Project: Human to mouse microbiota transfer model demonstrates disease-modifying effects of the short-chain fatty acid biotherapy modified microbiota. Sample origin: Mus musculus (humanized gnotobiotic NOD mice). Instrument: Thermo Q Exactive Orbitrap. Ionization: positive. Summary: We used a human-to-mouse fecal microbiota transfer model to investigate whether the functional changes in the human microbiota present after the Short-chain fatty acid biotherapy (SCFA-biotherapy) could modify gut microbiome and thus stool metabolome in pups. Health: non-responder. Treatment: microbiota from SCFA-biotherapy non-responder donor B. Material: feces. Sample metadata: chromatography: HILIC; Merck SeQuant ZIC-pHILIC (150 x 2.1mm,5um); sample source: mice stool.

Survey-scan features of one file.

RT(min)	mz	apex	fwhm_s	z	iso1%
13.22	599.8576	1.3e6	28	-	-
13.22	211.1083	1.1e6	18	-	-
13.24	408.1178	1.9e6	21	-	-
13.24	233.0639	1.4e6	17	-	-
13.25	239.1508	1.3e6	15	-	-
13.25	180.0775	1.0e6	15	-	-
13.27	274.1881	4.8e6	19	-	-
13.27	321.1479	1.3e6	31	-	-
13.27	286.1767	1.3e6	17	-	-
13.27	246.0611	1.3e6	13	-	-
13.27	376.1225	1.1e6	22	-	-
13.28	329.1475	1.1e6	29	-	-
13.28	413.0722	1.0e6	20	-	-
13.30	267.1348	4.7e6	16	-	-
13.30	190.1191	3.2e6	14	-	-
13.30	256.0934	2.5e6	26	-	-
13.30	301.1034	1.9e6	30	-	-
13.31	187.6242	1.9e6	16	-	-
13.31	430.1576	1.4e6	29	-	-
13.31	217.1552	1.4e6	26	-	-
13.31	339.1551	1.3e6	20	-	-
13.31	387.1889	1.1e6	10	-	-
13.33	362.1439	3.4e6	22	-	-
13.33	380.1818	2.6e6	22	-	-
13.33	285.1569	1.2e6	23	-	-
13.34	203.1397	5.6e6	16	1	13
13.34	197.0905	2.0e6	19	-	-
13.34	401.1683	1.1e6	27	-	-
13.36	246.1817	4.1e6	16	-	-
13.36	194.1030	2.5e6	26	-	-
13.36	357.1413	2.2e6	58	-	-
13.36	318.0817	1.4e6	27	-	-
13.36	418.2299	1.2e6	36	-	-
13.36	381.1865	1.1e6	31	-	-
13.38	450.1243	1.6e6	15	-	-
13.38	310.1144	1.6e6	24	-	-
13.39	296.0995	5.6e6	21	-	-
13.39	464.2536	4.2e6	31	1	34
13.39	262.1405	3.2e6	16	-	-
13.39	211.6060	1.7e6	15	-	-
13.39	247.0929	1.6e6	22	-	-
13.39	232.0821	1.5e6	100	-	-
13.41	429.1431	1.7e6	17	-	-
13.41	253.1552	1.5e6	16	-	-
13.41	187.0720	1.4e6	46	-	-
13.41	355.1865	1.0e6	31	-	-
13.42	347.1572	2.0e6	38	-	-
13.44	255.1459	3.2e6	17	-	-
13.44	261.1282	2.4e6	38	-	-
13.44	351.1292	1.3e6	26	-	-
13.45	292.1532	2.1e6	27	-	-
13.45	297.1190	1.8e6	20	-	-
13.45	289.1392	1.6e6	23	-	-
13.45	249.1171	1.2e6	15	-	-
13.45	463.2038	1.2e6	27	-	-
13.47	402.1514	3.2e6	32	-	-
13.48	332.1333	4.0e6	37	-	-
13.48	319.1511	3.7e6	17	-	-
13.48	149.1289	2.5e6	13	-	-
13.48	386.1662	1.8e6	25	-	-
13.50	241.0911	4.2e6	15	-	-
13.50	228.0985	2.1e6	19	-	-
13.51	323.1831	4.4e6	25	1	16
13.51	370.1975	3.0e6	17	1	26
13.51	219.1346	1.5e6	15	-	-
13.53	259.1025	2.7e6	17	-	-
13.53	335.1455	2.6e6	18	-	-
13.53	351.1579	1.7e6	19	-	-
13.53	143.0820	1.4e6	7	-	-
13.53	287.1432	1.2e6	11	-	-
13.53	265.1290	1.1e6	14	-	-
13.56	360.1664	5.5e6	32	-	-
13.56	296.1607	2.5e6	15	-	-
13.56	437.2432	1.3e6	22	-	-
13.56	359.1572	1.0e6	22	-	-
13.57	274.1042	3.0e6	51	-	-
13.57	304.1502	2.8e6	39	-	-
13.57	260.1609	2.4e6	15	-	-
13.57	209.6191	2.2e6	20	-	-
13.57	304.1636	1.3e6	17	-	-
13.57	355.1498	1.2e6	17	-	-
13.59	343.1697	2.8e6	18	-	-
13.59	331.6506	1.8e6	14	-	-
13.59	325.1759	1.6e6	15	-	-
13.59	275.1606	1.6e6	24	-	-
13.59	218.6244	1.2e6	16	-	-
13.59	600.3585	1.0e6	6	-	-
13.60	436.2411	5.0e6	22	-	-
13.60	298.1028	2.2e6	47	-	-
13.60	358.1721	1.2e6	15	-	-
13.60	407.1964	1.2e6	27	-	-
13.62	239.1397	5.3e6	15	1	14
13.62	364.1995	2.2e6	14	-	-
13.62	399.1379	1.5e6	17	-	-
13.62	408.2349	1.5e6	26	-	-
13.63	377.1550	2.9e6	17	-	-
13.63	244.1298	1.0e6	22	-	-
13.65	303.1190	5.1e6	27	1	12
13.65	118.0865	4.2e6	15	-	-
13.65	407.1665	3.3e6	26	-	-
